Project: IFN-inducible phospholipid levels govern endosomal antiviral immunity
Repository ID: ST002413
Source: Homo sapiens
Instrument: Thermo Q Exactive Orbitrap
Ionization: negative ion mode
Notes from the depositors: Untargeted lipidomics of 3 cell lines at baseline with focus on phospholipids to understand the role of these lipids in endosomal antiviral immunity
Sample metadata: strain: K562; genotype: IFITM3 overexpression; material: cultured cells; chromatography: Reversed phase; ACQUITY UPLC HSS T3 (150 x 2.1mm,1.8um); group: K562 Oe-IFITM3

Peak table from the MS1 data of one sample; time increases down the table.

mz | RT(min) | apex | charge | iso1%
702.417 | 12.08 | 2.5e4 | - | -
862.689 | 12.08 | 2.0e4 | 1 | 64
692.543 | 12.08 | 1.9e4 | - | -
761.385 | 12.08 | 1.3e4 | - | -
467.412 | 12.08 | 1.3e4 | - | -
448.140 | 12.08 | 1.0e4 | - | -
417.184 | 12.08 | 9.6e3 | - | -
189.861 | 12.10 | 2.3e4 | - | -
293.181 | 12.10 | 2.1e4 | - | -
561.398 | 12.10 | 2.1e4 | - | -
473.308 | 12.10 | 1.1e4 | - | -
418.216 | 12.10 | 9.7e3 | - | -
185.082 | 12.10 | 8.4e3 | - | -
713.419 | 12.10 | 8.1e3 | - | -
762.511 | 12.13 | 2.3e4 | 1 | 49
857.680 | 12.13 | 2.1e4 | 1 | 51
163.840 | 12.13 | 2.0e4 | - | -
508.378 | 12.13 | 1.4e4 | - | -
852.566 | 12.13 | 1.3e4 | - | -
988.798 | 12.13 | 9.3e3 | - | -
938.637 | 12.13 | 9.0e3 | - | -
527.292 | 12.13 | 8.2e3 | - | -
1205.964 | 12.15 | 1.3e4 | - | -
972.634 | 12.15 | 9.4e3 | - | -
163.087 | 12.17 | 1.1e4 | - | -
241.120 | 12.17 | 1.0e4 | - | -
675.396 | 12.17 | 9.6e3 | - | -
433.257 | 12.17 | 7.8e3 | - | -
783.514 | 12.20 | 1.3e4 | - | -
385.142 | 12.20 | 1.1e4 | - | -
521.330 | 12.20 | 9.5e3 | - | -
298.248 | 12.20 | 9.2e3 | - | -
240.161 | 12.22 | 2.3e4 | - | -
735.458 | 12.22 | 9.2e3 | - | -
230.987 | 12.22 | 8.7e3 | - | -
519.392 | 12.24 | 2.0e4 | - | -
468.123 | 12.24 | 8.5e3 | - | -
181.098 | 12.24 | 8.3e3 | - | -
295.229 | 12.24 | 7.9e3 | - | -
996.671 | 12.24 | 7.8e3 | - | -
825.621 | 12.27 | 1.1e4 | - | -
448.140 | 12.27 | 8.2e3 | - | -
211.171 | 12.27 | 7.4e3 | - | -
365.344 | 12.29 | 2.7e4 | - | -
698.444 | 12.29 | 2.4e4 | - | -
268.193 | 12.29 | 1.5e4 | - | -
454.107 | 12.29 | 1.3e4 | - | -
703.418 | 12.29 | 1.1e4 | - | -
723.452 | 12.29 | 1.0e4 | - | -
381.375 | 12.29 | 9.2e3 | - | -
187.134 | 12.29 | 8.5e3 | - | -
674.399 | 12.29 | 7.7e3 | - | -
595.373 | 12.31 | 2.8e4 | - | -
266.153 | 12.31 | 1.0e4 | - | -
245.905 | 12.31 | 9.0e3 | - | -
447.352 | 12.31 | 8.4e3 | - | -
387.116 | 12.31 | 8.0e3 | - | -
439.127 | 12.31 | 7.3e3 | - | -
637.592 | 12.34 | 3.1e4 | 1 | 43
240.872 | 12.34 | 1.1e4 | - | -
954.624 | 12.34 | 1.1e4 | - | -
744.395 | 12.34 | 9.9e3 | - | -
233.931 | 12.34 | 9.1e3 | - | -
172.958 | 12.34 | 8.5e3 | - | -
151.040 | 12.34 | 7.3e3 | - | -
606.451 | 12.36 | 1.5e4 | - | -
651.608 | 12.36 | 1.1e4 | - | -
455.252 | 12.36 | 8.9e3 | - | -
729.567 | 12.36 | 8.8e3 | - | -
323.170 | 12.38 | 2.6e4 | - | -
882.584 | 12.38 | 2.2e4 | - | -
800.549 | 12.38 | 1.6e4 | - | -
697.387 | 12.38 | 1.2e4 | - | -
751.508 | 12.38 | 1.1e4 | - | -
765.582 | 12.38 | 9.0e3 | - | -
291.009 | 12.38 | 8.5e3 | - | -
807.631 | 12.41 | 2.8e4 | - | -
733.555 | 12.41 | 2.8e4 | 1 | 48
183.011 | 12.41 | 2.5e4 | - | -
797.597 | 12.43 | 1.3e4 | - | -
437.110 | 12.43 | 1.1e4 | - | -
296.224 | 12.43 | 7.7e3 | - | -
796.601 | 12.45 | 1.4e4 | - | -
311.189 | 12.45 | 9.1e3 | - | -
717.575 | 12.45 | 8.5e3 | - | -
420.325 | 12.45 | 8.5e3 | - | -
173.082 | 12.45 | 8.4e3 | - | -
533.409 | 12.48 | 9.3e3 | - | -
588.329 | 12.48 | 9.0e3 | - | -
1002.813 | 12.48 | 8.2e3 | - | -
743.394 | 12.50 | 1.8e4 | - | -
248.081 | 12.50 | 9.5e3 | - | -
352.257 | 12.50 | 7.5e3 | - | -
639.421 | 12.50 | 7.2e3 | - | -
479.485 | 12.52 | 9.7e3 | - | -
1014.681 | 12.52 | 9.5e3 | - | -
325.206 | 12.52 | 8.9e3 | - | -
474.340 | 12.52 | 8.4e3 | - | -
184.961 | 12.52 | 7.0e3 | - | -
744.566 | 12.54 | 2.0e4 | - | -
204.115 | 12.54 | 1.2e4 | - | -
987.795 | 12.54 | 1.2e4 | 1 | 77
403.197 | 12.54 | 7.1e3 | - | -
412.122 | 12.57 | 1.7e4 | - | -
468.123 | 12.57 | 9.6e3 | - | -
855.564 | 12.57 | 8.0e3 | - | -
197.118 | 12.59 | 1.1e4 | - | -
222.125 | 12.59 | 7.4e3 | - | -
818.632 | 12.61 | 1.3e4 | - | -
478.152 | 12.61 | 1.1e4 | - | -
167.082 | 12.61 | 1.0e4 | - | -
240.872 | 12.61 | 9.5e3 | - | -
183.114 | 12.61 | 8.4e3 | - | -
527.293 | 12.61 | 7.7e3 | - | -
746.519 | 12.64 | 1.8e4 | - | -
778.599 | 12.64 | 1.6e4 | - | -
371.126 | 12.64 | 1.2e4 | - | -
494.214 | 12.64 | 1.1e4 | - | -
371.157 | 12.64 | 1.0e4 | - | -
473.308 | 12.64 | 8.8e3 | - | -
254.222 | 12.64 | 8.1e3 | - | -
283.193 | 12.66 | 3.2e4 | - | -
826.565 | 12.66 | 2.1e4 | 1 | 63
481.429 | 12.66 | 1.6e4 | - | -
840.580 | 12.66 | 1.1e4 | - | -
467.110 | 12.66 | 1.0e4 | - | -
541.207 | 12.66 | 8.0e3 | - | -
287.046 | 12.68 | 2.8e4 | - | -
939.635 | 12.68 | 2.6e4 | 1 | 62
790.542 | 12.68 | 2.1e4 | 1 | 60
222.875 | 12.68 | 1.2e4 | - | -
374.882 | 12.68 | 1.1e4 | - | -
307.079 | 12.68 | 9.9e3 | - | -
420.325 | 12.68 | 9.3e3 | - | -
674.399 | 12.68 | 9.1e3 | - | -
935.733 | 12.68 | 9.0e3 | - | -
447.352 | 12.68 | 8.5e3 | - | -
852.579 | 12.71 | 2.3e4 | - | -
738.512 | 12.71 | 1.7e4 | - | -
510.351 | 12.71 | 1.1e4 | - | -
583.300 | 12.71 | 9.3e3 | - | -
422.082 | 12.71 | 8.9e3 | - | -
685.429 | 12.73 | 1.8e4 | - | -
883.586 | 12.73 | 1.6e4 | - | -
896.660 | 12.73 | 9.2e3 | - | -
448.140 | 12.73 | 9.2e3 | - | -
181.098 | 12.73 | 8.2e3 | - | -
701.597 | 12.73 | 7.4e3 | - | -
866.596 | 12.75 | 2.7e4 | - | -
980.683 | 12.75 | 1.1e4 | - | -
1004.785 | 12.75 | 9.8e3 | - | -
295.229 | 12.75 | 9.1e3 | - | -
797.404 | 12.75 | 8.8e3 | - | -
521.330 | 12.75 | 7.6e3 | - | -
162.934 | 12.78 | 1.5e4 | - | -
469.268 | 12.78 | 1.1e4 | - | -
455.253 | 12.78 | 8.7e3 | - | -
179.071 | 12.80 | 1.0e4 | - | -
224.872 | 12.80 | 9.6e3 | - | -
254.222 | 12.80 | 8.6e3 | - | -
250.146 | 12.80 | 7.8e3 | - | -
498.173 | 12.82 | 2.7e4 | - | -
173.831 | 12.82 | 1.1e4 | - | -
404.106 | 12.82 | 1.0e4 | - | -
881.611 | 12.82 | 7.1e3 | - | -
755.546 | 12.85 | 8.9e3 | - | -
418.216 | 12.85 | 8.6e3 | - | -
387.116 | 12.85 | 7.5e3 | - | -
211.171 | 12.87 | 1.0e4 | - | -
734.516 | 12.87 | 8.9e3 | - | -
706.639 | 12.89 | 3.2e4 | 1 | 57
867.597 | 12.89 | 1.5e4 | - | -
682.595 | 12.89 | 1.4e4 | - | -
511.185 | 12.89 | 8.9e3 | - | -
187.134 | 12.89 | 7.0e3 | - | -
831.662 | 12.92 | 1.7e4 | - | -
491.323 | 12.92 | 8.9e3 | - | -
269.177 | 12.92 | 8.0e3 | - | -
417.184 | 12.92 | 7.7e3 | - | -
281.108 | 12.94 | 2.6e4 | - | -
201.848 | 12.94 | 1.9e4 | - | -
815.558 | 12.94 | 1.3e4 | - | -
176.826 | 12.94 | 1.2e4 | - | -
172.958 | 12.94 | 1.1e4 | - | -
431.198 | 12.94 | 1.1e4 | - | -
938.636 | 12.94 | 9.2e3 | - | -
853.581 | 12.96 | 1.5e4 | - | -
687.546 | 12.96 | 1.0e4 | - | -
919.605 | 12.96 | 1.0e4 | - | -
328.185 | 12.99 | 1.4e4 | - | -
737.540 | 12.99 | 1.4e4 | - | -
751.507 | 12.99 | 1.1e4 | - | -
325.152 | 12.99 | 9.4e3 | - | -
422.082 | 12.99 | 9.4e3 | - | -
533.409 | 12.99 | 8.1e3 | - | -
200.174 | 12.99 | 7.2e3 | - | -
359.086 | 13.01 | 2.7e4 | - | -
714.512 | 13.01 | 2.6e4 | - | -
1365.982 | 13.01 | 1.7e4 | - | -
797.405 | 13.01 | 1.0e4 | - | -
176.083 | 13.01 | 9.4e3 | - | -
856.693 | 13.03 | 1.3e4 | - | -
160.072 | 13.03 | 9.4e3 | - | -
776.549 | 13.06 | 3.0e4 | 1 | 52
255.136 | 13.06 | 1.3e4 | - | -
212.939 | 13.06 | 1.0e4 | - | -
162.019 | 13.06 | 9.7e3 | - | -
559.310 | 13.06 | 9.7e3 | - | -
843.597 | 13.06 | 9.1e3 | - | -
311.189 | 13.06 | 8.6e3 | - | -
234.930 | 13.06 | 7.6e3 | - | -
591.466 | 13.08 | 1.7e4 | - | -
494.214 | 13.08 | 8.4e3 | - | -
715.515 | 13.08 | 8.1e3 | - | -
180.973 | 13.08 | 7.9e3 | - | -
790.569 | 13.10 | 1.2e4 | - | -
793.539 | 13.10 | 1.1e4 | - | -
465.130 | 13.10 | 9.3e3 | - | -
451.312 | 13.10 | 8.7e3 | - | -
431.198 | 13.10 | 8.5e3 | - | -
820.557 | 13.10 | 8.0e3 | - | -
884.573 | 13.10 | 7.4e3 | - | -
829.580 | 13.12 | 2.7e4 | - | -
379.270 | 13.12 | 2.3e4 | - | -
938.707 | 13.12 | 1.2e4 | - | -
717.575 | 13.12 | 9.0e3 | - | -
405.225 | 13.12 | 8.7e3 | - | -
954.624 | 13.12 | 8.3e3 | - | -
521.330 | 13.12 | 8.1e3 | - | -
993.697 | 13.12 | 7.8e3 | - | -
972.634 | 13.12 | 7.8e3 | - | -
801.608 | 13.12 | 7.6e3 | - | -
296.224 | 13.12 | 7.6e3 | - | -
782.572 | 13.15 | 1.3e4 | - | -
674.399 | 13.15 | 8.3e3 | - | -
520.354 | 13.17 | 9.8e3 | - | -
778.546 | 13.17 | 9.3e3 | - | -
197.963 | 13.17 | 7.3e3 | - | -
418.216 | 13.17 | 6.8e3 | - | -
819.556 | 13.19 | 2.1e4 | - | -
842.596 | 13.19 | 1.8e4 | - | -
267.198 | 13.19 | 7.7e3 | - | -
683.598 | 13.22 | 2.2e4 | 1 | 44
666.608 | 13.22 | 2.0e4 | 1 | 50
774.548 | 13.24 | 2.2e4 | - | -
790.541 | 13.24 | 1.8e4 | 1 | 64
845.571 | 13.24 | 9.1e3 | - | -
469.268 | 13.26 | 9.3e3 | - | -
680.623 | 13.26 | 8.8e3 | - | -
233.931 | 13.29 | 8.7e3 | - | -
183.139 | 13.29 | 8.6e3 | - | -
996.671 | 13.29 | 7.5e3 | - | -
210.932 | 13.29 | 7.0e3 | - | -
287.996 | 13.29 | 6.3e3 | - | -
755.466 | 13.31 | 1.5e4 | - | -
537.325 | 13.31 | 9.9e3 | - | -
185.082 | 13.31 | 8.7e3 | - | -
187.134 | 13.31 | 7.0e3 | - | -
158.939 | 13.31 | 6.5e3 | - | -
775.551 | 13.33 | 1.3e4 | - | -
645.534 | 13.33 | 9.5e3 | - | -
385.142 | 13.33 | 8.9e3 | - | -
302.965 | 13.33 | 8.6e3 | - | -
203.930 | 13.33 | 8.0e3 | - | -
269.177 | 13.33 | 7.8e3 | - | -
224.933 | 13.36 | 1.2e4 | - | -
193.840 | 13.36 | 1.2e4 | - | -
746.491 | 13.36 | 1.0e4 | - | -
524.096 | 13.38 | 8.6e3 | - | -
425.366 | 13.38 | 7.2e3 | - | -
401.901 | 13.40 | 1.1e4 | - | -
248.081 | 13.40 | 9.5e3 | - | -
751.507 | 13.40 | 8.0e3 | - | -
411.096 | 13.43 | 9.1e3 | - | -
651.343 | 13.43 | 8.7e3 | - | -
179.071 | 13.43 | 8.3e3 | - | -
311.136 | 13.43 | 7.5e3 | - | -
161.885 | 13.43 | 7.1e3 | - | -
176.083 | 13.45 | 1.1e4 | - | -
211.979 | 13.45 | 1.0e4 | - | -
191.843 | 13.45 | 9.9e3 | - | -
431.199 | 13.45 | 8.8e3 | - | -
692.623 | 13.47 | 1.4e4 | - | -
481.429 | 13.47 | 1.2e4 | - | -
437.110 | 13.47 | 1.0e4 | - | -
433.257 | 13.47 | 7.4e3 | - | -
709.613 | 13.50 | 1.7e4 | - | -
435.348 | 13.50 | 1.7e4 | - | -
197.118 | 13.50 | 1.0e4 | - | -
197.963 | 13.50 | 8.0e3 | - | -
419.241 | 13.50 | 7.7e3 | - | -
801.608 | 13.50 | 6.9e3 | - | -
762.478 | 13.52 | 1.2e4 | - | -
151.087 | 13.52 | 9.5e3 | - | -
185.082 | 13.52 | 9.1e3 | - | -
374.882 | 13.52 | 9.0e3 | - | -
422.208 | 13.52 | 8.7e3 | - | -
696.554 | 13.52 | 8.7e3 | - | -
332.272 | 13.52 | 8.6e3 | - | -
417.183 | 13.52 | 8.0e3 | - | -
790.566 | 13.54 | 1.8e4 | 1 | 56
507.383 | 13.54 | 1.3e4 | - | -
423.163 | 13.54 | 1.1e4 | - | -
935.732 | 13.54 | 1.1e4 | - | -
198.905 | 13.54 | 7.8e3 | - | -
717.574 | 13.57 | 8.8e3 | - | -
533.409 | 13.57 | 7.9e3 | - | -
988.797 | 13.57 | 7.8e3 | - | -
440.154 | 13.59 | 8.8e3 | - | -
578.216 | 13.61 | 1.3e4 | - | -
473.308 | 13.61 | 1.1e4 | - | -
385.142 | 13.61 | 9.2e3 | - | -
954.624 | 13.61 | 9.1e3 | - | -
645.535 | 13.61 | 7.6e3 | - | -
1105.971 | 13.63 | 1.3e4 | - | -
723.453 | 13.63 | 1.0e4 | - | -
1305.959 | 13.63 | 1.0e4 | - | -
559.310 | 13.63 | 9.7e3 | - | -
855.563 | 13.63 | 8.3e3 | - | -
325.152 | 13.63 | 8.1e3 | - | -
736.532 | 13.66 | 1.1e4 | - | -
1002.813 | 13.66 | 1.1e4 | - | -
509.156 | 13.66 | 1.1e4 | - | -
210.932 | 13.66 | 6.6e3 | - | -
223.935 | 13.68 | 1.3e4 | - | -
698.516 | 13.70 | 2.1e4 | 1 | 38
675.396 | 13.70 | 7.6e3 | - | -
298.248 | 13.70 | 7.4e3 | - | -
797.514 | 13.73 | 1.3e4 | - | -
762.548 | 13.73 | 1.3e4 | - | -
938.637 | 13.73 | 9.1e3 | - | -
448.139 | 13.73 | 8.6e3 | - | -
543.165 | 13.73 | 8.3e3 | - | -
161.937 | 13.75 | 8.8e3 | - | -
955.631 | 13.75 | 8.0e3 | - | -
880.612 | 13.79 | 2.8e4 | - | -
709.566 | 13.79 | 1.7e4 | - | -
208.940 | 13.79 | 9.4e3 | - | -
411.096 | 13.79 | 8.7e3 | - | -
755.546 | 13.79 | 6.6e3 | - | -
854.595 | 13.81 | 2.5e4 | 1 | 47
764.584 | 13.81 | 1.8e4 | - | -
451.311 | 13.81 | 1.1e4 | - | -
151.040 | 13.81 | 8.7e3 | - | -
250.146 | 13.83 | 9.0e3 | - | -
302.965 | 13.83 | 8.6e3 | - | -
527.292 | 13.83 | 7.6e3 | - | -
868.609 | 13.86 | 9.6e3 | - | -
371.157 | 13.86 | 9.2e3 | - | -
703.417 | 13.86 | 9.0e3 | - | -
786.569 | 13.86 | 7.8e3 | - | -
774.546 | 13.88 | 1.7e4 | 1 | 50
988.797 | 13.88 | 8.9e3 | - | -
881.614 | 13.90 | 1.4e4 | - | -
283.212 | 13.90 | 1.3e4 | - | -
190.099 | 13.90 | 1.2e4 | - | -
469.268 | 13.90 | 1.1e4 | - | -
494.214 | 13.90 | 9.3e3 | - | -
208.951 | 13.90 | 8.7e3 | - | -
896.659 | 13.90 | 8.5e3 | - | -
598.545 | 13.93 | 2.0e4 | - | -
724.532 | 13.93 | 1.9e4 | - | -
197.155 | 13.93 | 9.6e3 | - | -
254.222 | 13.93 | 9.3e3 | - | -
210.932 | 13.93 | 8.5e3 | - | -
347.955 | 13.93 | 6.7e3 | - | -
353.202 | 13.95 | 1.1e4 | - | -
448.140 | 13.95 | 1.0e4 | - | -
173.082 | 13.95 | 7.7e3 | - | -
264.937 | 13.95 | 6.9e3 | - | -
708.655 | 13.97 | 1.9e4 | 1 | 50
746.491 | 13.97 | 8.2e3 | - | -
151.051 | 14.00 | 8.2e3 | - | -
311.136 | 14.00 | 7.0e3 | - | -
835.621 | 14.02 | 1.4e4 | - | -
472.242 | 14.02 | 1.3e4 | - | -
808.630 | 14.02 | 1.1e4 | - | -
762.478 | 14.02 | 8.8e3 | - | -
385.142 | 14.02 | 8.3e3 | - | -
645.535 | 14.02 | 8.0e3 | - | -
756.468 | 14.02 | 7.9e3 | - | -
193.927 | 14.02 | 7.3e3 | - | -
185.082 | 14.02 | 7.3e3 | - | -
803.566 | 14.02 | 6.7e3 | - | -
669.571 | 14.04 | 1.2e4 | - | -
993.696 | 14.04 | 1.0e4 | - | -
651.343 | 14.04 | 7.0e3 | - | -
403.309 | 14.07 | 1.3e4 | - | -
405.225 | 14.07 | 1.0e4 | - | -
179.071 | 14.07 | 9.7e3 | - | -
440.154 | 14.07 | 8.1e3 | - | -
898.581 | 14.07 | 8.0e3 | - | -
936.704 | 14.09 | 2.9e4 | - | -
451.454 | 14.09 | 1.7e4 | - | -
760.623 | 14.09 | 1.6e4 | - | -
824.548 | 14.09 | 1.4e4 | - | -
536.169 | 14.09 | 1.1e4 | - | -
248.081 | 14.09 | 1.1e4 | - | -
827.521 | 14.09 | 1.1e4 | - | -
718.534 | 14.09 | 9.1e3 | - | -
